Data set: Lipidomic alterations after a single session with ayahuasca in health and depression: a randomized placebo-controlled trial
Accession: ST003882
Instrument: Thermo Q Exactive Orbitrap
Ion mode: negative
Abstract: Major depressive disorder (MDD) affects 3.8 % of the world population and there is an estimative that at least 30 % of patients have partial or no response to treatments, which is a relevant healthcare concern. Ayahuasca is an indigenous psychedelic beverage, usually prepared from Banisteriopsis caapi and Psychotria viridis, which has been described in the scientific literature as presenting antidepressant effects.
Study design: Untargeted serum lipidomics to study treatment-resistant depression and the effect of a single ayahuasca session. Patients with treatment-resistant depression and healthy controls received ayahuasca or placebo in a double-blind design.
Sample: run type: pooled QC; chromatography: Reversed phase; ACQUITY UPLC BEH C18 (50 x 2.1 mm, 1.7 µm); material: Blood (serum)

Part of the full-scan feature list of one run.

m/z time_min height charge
334.897 3.66 3.3e5 1
201.016 3.66 1.1e5 -
218.963 3.66 1.0e5 -
231.087 3.66 8.0e4 -
315.935 3.66 7.9e4 -
175.097 3.67 9.3e4 -
396.146 3.67 7.5e4 -
141.022 3.68 2.5e5 -
315.915 3.68 8.5e4 -
217.108 3.68 7.3e4 -
276.931 3.69 1.1e5 -
248.080 3.69 9.6e4 -
442.866 3.70 2.0e5 -
336.894 3.70 1.7e5 -
178.095 3.70 7.6e4 -
268.901 3.72 3.3e5 -
406.936 3.72 1.2e5 -
188.005 3.72 8.3e4 -
145.087 3.72 7.5e4 -
401.218 3.73 8.0e4 -
444.262 3.73 7.8e4 -
230.934 3.74 1.2e5 -
237.950 3.74 1.2e5 -
125.900 3.74 1.1e5 -
512.838 3.74 1.0e5 -
417.322 3.74 8.5e4 -
494.828 3.74 7.7e4 -
229.144 3.74 7.4e4 -
217.014 3.75 3.3e5 -
426.853 3.75 7.4e4 -
376.944 3.76 9.5e4 -
543.298 3.76 8.9e4 -
373.187 3.76 8.7e4 -
155.108 3.76 8.1e4 -
146.918 3.76 7.8e4 -
141.011 3.78 2.6e5 -
225.795 3.78 8.4e4 -
259.119 3.78 7.5e4 -
172.950 3.79 8.2e4 -
493.339 3.80 8.5e4 -
332.884 3.80 7.7e4 -
243.160 3.80 7.7e4 -
295.920 3.81 2.6e5 -
248.080 3.81 1.1e5 -
163.040 3.81 8.4e4 -
285.207 3.81 8.2e4 -
309.032 3.81 8.1e4 -
353.929 3.81 7.5e4 -
304.964 3.83 1.4e5 -
140.973 3.83 1.0e5 -
254.907 3.83 8.6e4 -
136.863 3.84 8.6e4 -
412.874 3.85 1.6e5 -
495.225 3.85 1.1e5 -
223.798 3.85 9.9e4 -
329.160 3.85 9.5e4 -
414.873 3.85 9.3e4 -
147.013 3.85 7.4e4 -
397.244 3.86 1.1e5 -
188.010 3.87 9.6e4 -
413.222 3.89 3.9e5 1
429.198 3.89 1.2e5 -
393.268 3.89 9.1e4 -
423.260 3.89 7.3e4 -
256.919 3.90 1.5e5 -
216.989 3.90 1.4e5 -
568.948 3.90 8.5e4 -
327.181 3.90 7.7e4 -
419.239 3.91 1.1e5 -
256.958 3.91 8.9e4 -
257.139 3.91 8.3e4 -
364.928 3.92 1.4e5 -
376.891 3.92 1.1e5 -
418.913 3.92 9.0e4 -
241.181 3.92 7.9e4 -
217.086 3.93 1.1e5 -
314.873 3.93 8.4e4 -
357.975 3.93 7.3e4 -
435.861 3.95 1.1e5 -
387.202 3.97 7.5e4 -
113.061 3.98 8.6e4 -
145.087 3.98 7.3e4 -
572.805 4.01 9.7e4 -
396.876 4.01 8.6e4 -
375.166 4.01 7.5e4 -
141.011 4.03 2.6e5 -
194.940 4.03 8.4e4 -
172.950 4.03 7.5e4 -
217.017 4.04 1.3e5 -
300.912 4.04 8.7e4 -
444.863 4.06 1.1e5 -
817.579 4.06 8.9e4 -
274.879 4.06 8.5e4 -
313.239 4.06 7.4e4 -
415.233 4.06 7.3e4 -
201.016 4.06 7.3e4 -
139.023 4.08 8.5e4 -
428.915 4.08 7.7e4 -
259.119 4.08 7.6e4 -
165.041 4.09 9.0e4 -
490.873 4.09 8.1e4 -
141.011 4.11 2.5e5 -
293.945 4.11 1.1e5 -
146.974 4.11 7.6e4 -
433.955 4.12 1.8e5 -
155.108 4.12 7.9e4 -
328.959 4.13 3.1e5 -
188.898 4.13 3.1e5 -
332.884 4.13 1.1e5 -
457.998 4.15 9.2e4 -
146.918 4.15 7.5e4 -
358.951 4.17 8.9e4 -
131.035 4.17 8.6e4 -
318.037 4.18 8.4e4 -
249.150 4.18 8.1e4 -
357.192 4.18 8.0e4 -
157.994 4.19 1.0e5 -
367.886 4.19 1.0e5 -
125.900 4.20 1.4e5 -
254.907 4.20 7.5e4 -
134.865 4.21 1.1e5 -
381.032 4.21 7.3e4 -
141.011 4.23 2.4e5 -
376.944 4.25 9.2e4 -
216.916 4.28 1.1e5 -
246.994 4.28 1.0e5 -
331.264 4.28 9.3e4 -
410.162 4.28 9.1e4 -
278.001 4.29 2.9e5 -
396.146 4.29 8.8e4 -
431.228 4.30 9.3e4 -
113.061 4.30 7.9e4 -
455.214 4.31 9.3e4 -
271.119 4.31 8.9e4 -
270.898 4.32 1.6e5 -
255.124 4.32 9.3e4 -
534.820 4.32 8.9e4 -
149.009 4.32 7.6e4 -
439.237 4.34 2.0e5 -
146.960 4.34 1.8e5 -
147.013 4.34 8.4e4 -
494.827 4.34 7.3e4 -
111.020 4.34 7.3e4 -
130.992 4.35 1.9e5 -
269.013 4.35 1.0e5 -
141.011 4.36 2.5e5 -
146.960 4.36 1.4e5 -
259.119 4.36 7.8e4 -
240.945 4.36 7.5e4 -
452.072 4.38 8.0e4 -
146.919 4.38 7.5e4 -
615.324 4.38 7.4e4 -
357.975 4.40 7.4e4 -
219.999 4.41 8.0e4 -
125.900 4.42 1.3e5 -
194.940 4.42 7.4e4 -
452.278 4.43 1.1e5 -
358.951 4.43 8.1e4 -
496.313 4.43 7.7e4 -
141.023 4.45 3.0e5 -
129.019 4.46 8.1e4 -
307.993 4.47 2.6e5 -
431.228 4.47 7.7e4 -
387.202 4.47 7.7e4 -
221.067 4.48 2.8e5 -
547.862 4.48 9.0e4 -
141.011 4.49 2.7e5 -
146.960 4.49 1.6e5 -
155.108 4.51 9.7e4 -
444.864 4.51 7.7e4 -
141.061 4.53 1.4e5 -
147.013 4.53 8.1e4 -
163.040 4.53 8.0e4 -
217.108 4.53 7.7e4 -
229.045 4.53 7.6e4 -
301.165 4.54 8.0e4 -
257.140 4.56 1.0e5 -
418.913 4.56 9.6e4 -
157.050 4.57 1.0e5 -
216.916 4.57 9.1e4 -
141.092 4.58 9.2e4 -
363.252 4.58 7.7e4 -
377.236 4.59 8.2e4 -
407.265 4.59 7.8e4 -
357.192 4.59 7.5e4 -
465.273 4.59 7.5e4 -
239.129 4.60 1.1e5 -
371.170 4.60 7.5e4 -
175.098 4.62 9.7e4 -
318.037 4.62 9.4e4 -
448.846 4.63 1.0e5 -
217.014 4.65 2.9e5 -
547.312 4.65 7.4e4 -
178.963 4.67 1.4e5 -
173.045 4.67 1.0e5 -
358.952 4.67 9.6e4 -
256.958 4.67 7.5e4 -
146.974 4.67 7.2e4 -
141.012 4.69 2.4e5 -
564.344 4.70 1.4e5 -
259.155 4.70 1.0e5 -
187.134 4.70 9.2e4 -
347.878 4.70 8.1e4 -
223.798 4.70 7.6e4 -
216.989 4.71 1.2e5 -
371.170 4.71 8.2e4 -
375.275 4.71 7.8e4 -
431.228 4.73 9.0e4 -
249.150 4.73 7.3e4 -
307.264 4.74 2.1e5 -
217.012 4.75 2.6e5 -
216.916 4.75 1.0e5 -
243.953 4.76 1.2e5 -
396.146 4.76 8.1e4 -
285.207 4.76 7.6e4 -
139.023 4.78 7.9e4 -
141.012 4.79 2.4e5 -
406.936 4.79 8.4e4 -
147.970 4.79 7.8e4 -
188.972 4.80 8.0e4 -
375.293 4.80 7.5e4 -
213.015 4.81 7.8e4 -
217.014 4.82 2.9e5 -
357.192 4.82 8.1e4 -
157.036 4.82 8.0e4 -
298.247 4.82 7.3e4 -
194.928 4.85 9.5e4 -
241.181 4.85 7.9e4 -
136.863 4.85 7.3e4 -
257.103 4.86 8.1e4 -
334.993 4.86 8.1e4 -
526.315 4.86 8.0e4 -
140.972 4.87 1.5e5 -
410.162 4.89 8.3e4 -
253.144 4.89 7.5e4 -
141.011 4.91 2.9e5 -
415.233 4.91 7.6e4 -
194.940 4.91 7.4e4 -
626.346 4.91 7.4e4 -
387.202 4.91 7.3e4 -
161.045 4.92 8.6e4 -
137.028 4.93 3.3e5 -
352.949 4.95 9.6e4 -
387.026 4.96 1.3e5 -
396.146 4.96 8.1e4 -
389.182 4.96 7.8e4 -
293.945 4.97 7.7e4 -
315.181 4.97 7.6e4 -
113.061 4.98 1.0e5 -
329.161 4.98 8.8e4 -
412.950 4.98 7.5e4 -
216.916 5.00 1.3e5 -
316.925 5.00 9.3e4 -
343.176 5.00 7.8e4 -
255.124 5.00 7.6e4 -
211.931 5.01 1.0e5 -
149.061 5.01 8.9e4 -
229.144 5.01 8.9e4 -
332.884 5.01 8.4e4 -
149.009 5.02 8.4e4 -
217.087 5.03 1.3e5 -
230.028 5.06 1.0e5 -
141.011 5.07 2.8e5 -
302.999 5.07 1.8e5 -
213.114 5.07 8.7e4 -
298.156 5.07 8.6e4 -
176.981 5.07 8.5e4 -
165.041 5.07 8.0e4 -
817.579 5.08 1.1e5 -
146.918 5.08 7.8e4 -
148.970 5.09 3.3e5 -
216.989 5.09 1.3e5 -
552.331 5.09 1.1e5 -
457.998 5.09 8.8e4 -
369.301 5.09 8.4e4 -
146.960 5.11 1.7e5 -
417.322 5.11 7.7e4 -
125.900 5.12 9.6e4 -
624.236 5.12 8.6e4 -
131.061 5.12 8.2e4 -
410.162 5.12 7.7e4 -
156.981 5.12 7.5e4 -
578.346 5.13 1.4e5 -
141.022 5.14 2.8e5 -
189.007 5.14 8.7e4 -
183.005 5.14 7.3e4 -
217.014 5.16 3.1e5 -
242.221 5.16 3.0e5 -
431.228 5.16 9.0e4 -
217.108 5.16 7.6e4 -
375.185 5.17 4.4e5 1
197.963 5.17 2.4e5 -
122.033 5.17 8.9e4 -
163.040 5.17 8.0e4 -
602.346 5.18 2.9e5 1
465.342 5.18 1.5e5 -
140.972 5.18 1.4e5 -
381.337 5.18 1.1e5 -
219.999 5.18 9.9e4 -
375.293 5.18 9.8e4 -
323.220 5.18 8.4e4 -
356.977 5.18 7.8e4 -
255.124 5.18 7.8e4 -
479.323 5.18 7.3e4 -
403.197 5.18 7.3e4 -
169.017 5.19 8.3e4 -
365.246 5.21 1.6e5 -
141.024 5.21 1.4e5 -
217.017 5.21 1.3e5 -
378.985 5.21 9.5e4 -
547.311 5.21 8.5e4 -
221.999 5.22 9.7e4 -
173.045 5.22 8.3e4 -
178.095 5.22 7.9e4 -
142.975 5.22 7.4e4 -
274.962 5.23 1.0e5 -
327.254 5.23 8.0e4 -
117.056 5.24 7.5e4 -
217.020 5.24 7.4e4 -
343.037 5.24 7.4e4 -
391.316 5.25 8.9e4 -
176.981 5.28 9.4e4 -
249.150 5.29 7.6e4 -
140.973 5.32 1.2e5 -
116.080 5.32 7.8e4 -
206.980 5.33 7.9e4 -
171.066 5.33 7.7e4 -
406.936 5.33 7.3e4 -
141.011 5.34 2.7e5 -
492.246 5.34 8.0e4 -
424.856 5.34 7.6e4 -
290.906 5.34 7.5e4 -
141.062 5.35 1.2e5 -
147.013 5.35 8.7e4 -
375.166 5.36 7.6e4 -
169.936 5.36 7.5e4 -
271.191 5.38 7.2e4 -
492.962 5.39 9.2e4 -
269.140 5.39 7.3e4 -
141.061 5.40 1.4e5 -
125.900 5.40 1.3e5 -
300.081 5.40 1.1e5 -
161.045 5.40 8.6e4 -
132.923 5.40 8.6e4 -
597.218 5.40 8.3e4 -
337.236 5.41 2.1e5 -
211.931 5.41 8.7e4 -
282.971 5.43 1.6e5 -
216.916 5.43 1.3e5 -
231.087 5.43 1.0e5 -
246.994 5.43 9.9e4 -
415.234 5.43 9.1e4 -
229.108 5.43 8.0e4 -
100.934 5.44 3.2e5 -
280.974 5.44 2.8e5 -
496.313 5.44 2.5e5 -
471.282 5.44 2.2e5 -
442.980 5.44 1.8e5 -
159.976 5.44 1.7e5 -
267.233 5.44 1.6e5 -
389.493 5.44 1.4e5 -
457.998 5.44 1.0e5 -
510.329 5.44 9.6e4 -
345.155 5.44 9.1e4 -
303.181 5.44 9.0e4 -
345.228 5.44 7.2e4 -
380.032 5.45 4.2e5 1
618.299 5.45 2.9e5 1
445.257 5.45 1.8e5 -
689.558 5.45 1.4e5 -
591.279 5.45 1.3e5 -
156.981 5.45 1.1e5 -
547.311 5.45 1.0e5 -
259.119 5.45 1.0e5 -
661.526 5.45 8.0e4 -
327.254 5.45 7.8e4 -
333.156 5.45 7.7e4 -
531.284 5.45 7.6e4 -
252.979 5.46 2.0e5 -
389.090 5.46 1.6e5 -
513.303 5.46 1.6e5 1
313.165 5.46 1.2e5 -
389.501 5.46 1.2e5 -
428.915 5.46 1.0e5 -
357.192 5.46 8.2e4 -
227.092 5.46 8.2e4 -
445.242 5.46 8.1e4 -
522.239 5.46 8.0e4 -
141.022 5.48 2.7e5 -
392.265 5.48 1.5e5 -
199.045 5.48 1.4e5 -
142.910 5.48 1.3e5 -
318.037 5.48 1.1e5 -
276.931 5.48 1.0e5 -
417.322 5.48 9.7e4 -
389.078 5.48 9.3e4 -
154.944 5.48 8.3e4 -
134.865 5.49 1.3e5 -
188.972 5.49 9.5e4 -
387.203 5.49 9.0e4 -
